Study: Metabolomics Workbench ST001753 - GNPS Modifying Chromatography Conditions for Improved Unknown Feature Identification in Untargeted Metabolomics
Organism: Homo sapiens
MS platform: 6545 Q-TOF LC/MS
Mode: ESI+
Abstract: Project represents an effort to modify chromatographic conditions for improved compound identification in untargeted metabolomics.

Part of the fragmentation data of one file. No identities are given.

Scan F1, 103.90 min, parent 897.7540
m/z	100.111	101.116	265.248	295.220	613.474	615.488	617.505	641.502	829.553	830.558	863.377	897.751
intensity	113	18	8	8	13	15	14	6	7	15	5	999

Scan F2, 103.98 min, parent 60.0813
m/z	44.050	45.058	60.081
intensity	999	362	135

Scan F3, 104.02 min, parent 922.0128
m/z	83.084	95.087	100.111	150.095	226.948	285.216	317.928	322.232	578.515	602.522	603.519	624.510	789.985	922.008
intensity	6	6	10	5	8	6	6	5	6	5	11	5	13	999

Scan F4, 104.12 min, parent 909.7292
m/z	83.083	88.110	226.953	283.017	287.231	300.093	319.218	333.205	571.719	598.492	612.469	628.519	632.565	649.521	653.474	694.388	760.802	891.706
intensity	234	263	323	999	302	246	262	332	269	884	264	264	458	261	367	436	224	608

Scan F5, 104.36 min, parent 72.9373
m/z	42.033	44.050	55.934	56.047	57.055	72.937
intensity	51	999	448	39	20	792

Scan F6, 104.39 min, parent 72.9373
m/z	42.034	44.050	55.053	55.934	70.063	72.937
intensity	179	770	31	999	22	569

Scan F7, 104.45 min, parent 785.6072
m/z	75.096	93.069	165.086	184.073	287.191	336.918	339.133	440.207	460.429	484.250	523.943	649.132	707.782	725.696	785.603
intensity	8	12	16	186	12	7	8	9	9	10	8	19	5	10	999

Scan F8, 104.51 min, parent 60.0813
m/z	43.018	44.050	45.058	60.081
intensity	63	999	178	166

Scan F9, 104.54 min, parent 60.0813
m/z	42.034	44.050	45.058	60.081
intensity	45	999	327	205

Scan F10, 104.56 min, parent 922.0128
m/z	46.066	100.110	151.110	177.162	226.950	277.212	303.225	317.206	337.270	371.955	451.217	637.467	665.508	867.868	922.009
intensity	11	12	10	6	9	16	9	8	13	7	9	13	9	5	999

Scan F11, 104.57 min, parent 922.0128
m/z	46.065	83.050	100.111	123.118	135.114	179.180	190.953	248.916	289.247	295.039	319.138	371.343	599.495	637.473	823.614	882.568	922.011
intensity	8	6	8	5	9	6	6	8	6	6	5	6	7	7	7	8	999

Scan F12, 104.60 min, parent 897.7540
m/z	100.112	101.115	122.101	197.079	219.168	221.178	265.245	277.213	415.239	513.822	576.499	581.473	615.485	641.503	646.544	710.831	829.533	897.748
intensity	102	11	8	11	13	12	11	20	11	9	8	13	12	8	12	9	18	999

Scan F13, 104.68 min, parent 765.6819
m/z	465.392	466.396	467.407	468.412	469.414	491.410	492.410	493.419	494.425	519.441	520.442	547.470	548.475	575.502	576.506	578.519	604.536	765.679
intensity	170	247	508	999	91	372	816	92	86	168	397	110	346	215	638	100	130	200

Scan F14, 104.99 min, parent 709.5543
m/z	46.066	109.100	341.207	342.209	709.552
intensity	9	8	164	16	999

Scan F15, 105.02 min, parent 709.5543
m/z	46.065	74.096	341.207	342.212	709.552
intensity	11	5	187	11	999

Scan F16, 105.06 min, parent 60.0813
m/z	42.034	44.050	45.058	60.081
intensity	44	999	448	306

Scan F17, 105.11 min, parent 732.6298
m/z	46.066	319.223	369.350	370.354	732.624
intensity	999	33	130	36	104

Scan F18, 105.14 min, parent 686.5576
m/z	46.067	81.069	85.064	99.083	109.100	117.070	149.131	221.083	247.232	259.240	317.206	318.181	318.211	319.226	346.876	369.350	647.069	686.555
intensity	8	12	8	10	14	10	9	7	6	6	135	7	102	7	12	109	8	999

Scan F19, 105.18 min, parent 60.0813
m/z	44.050	45.058	60.081
intensity	999	342	151

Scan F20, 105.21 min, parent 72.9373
m/z	41.015	42.034	43.038	44.050	44.999	45.034	55.054	55.935	55.960	56.049	57.058	58.371	70.063	71.067	72.937
intensity	102	158	57	610	177	112	103	952	28	34	196	33	61	62	999

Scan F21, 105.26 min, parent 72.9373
m/z	41.038	42.035	44.050	44.131	45.036	55.935	56.048	56.273	57.060	70.065	72.937
intensity	27	36	999	26	48	604	138	49	150	39	472

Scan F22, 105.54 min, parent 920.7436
m/z	85.099	106.074	164.154	179.144	226.948	259.197	261.221	319.223	526.461	637.482	638.486	639.490	646.482	785.524	863.105	887.509	888.504	920.737
intensity	7	9	19	7	8	12	7	13	7	10	10	11	7	6	11	9	8	999

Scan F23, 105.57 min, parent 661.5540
m/z	73.064	133.086	161.132	207.051	211.047	270.974	293.157	293.208	294.207	357.206	358.766	541.035	547.200	597.019	647.462	657.126	661.553
intensity	16	20	6	16	5	14	8	150	11	9	11	8	9	6	6	6	999

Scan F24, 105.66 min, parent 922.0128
m/z	47.069	74.095	90.977	100.110	226.951	275.233	319.223	452.922	507.437	543.946	627.520	647.488	789.990	871.066	876.709	906.629	922.008
intensity	9	8	9	22	6	6	18	5	5	9	7	9	6	7	10	5	999

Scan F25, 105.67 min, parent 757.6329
m/z	64.980	83.087	86.094	158.961	184.046	184.073	209.184	251.056	360.169	465.385	475.373	493.425	529.424	549.488	563.501	644.847	698.480	757.629
intensity	10	17	16	18	15	203	18	20	22	9	17	10	15	12	15	9	9	999

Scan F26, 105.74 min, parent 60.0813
m/z	44.050	45.058	60.081
intensity	999	476	392

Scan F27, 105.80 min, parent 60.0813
m/z	43.018	43.027	44.050	45.058	60.081
intensity	54	30	999	274	140

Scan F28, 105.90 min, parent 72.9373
m/z	42.008	42.035	44.012	44.050	44.997	45.054	55.935	55.955	56.048	57.057	72.938
intensity	66	236	33	999	72	144	959	44	35	75	918

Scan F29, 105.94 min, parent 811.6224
m/z	120.964	121.052	184.072	185.075	197.085	318.887	362.927	457.831	493.379	517.915	527.274	537.088	553.514	608.782	675.726	718.248	764.909	811.620
intensity	15	32	151	16	14	40	15	13	22	15	10	14	15	10	13	12	8	999

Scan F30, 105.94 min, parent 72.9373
m/z	41.040	42.034	44.012	44.050	45.033	45.046	55.935	57.057	72.937
intensity	49	142	22	438	74	25	999	43	310
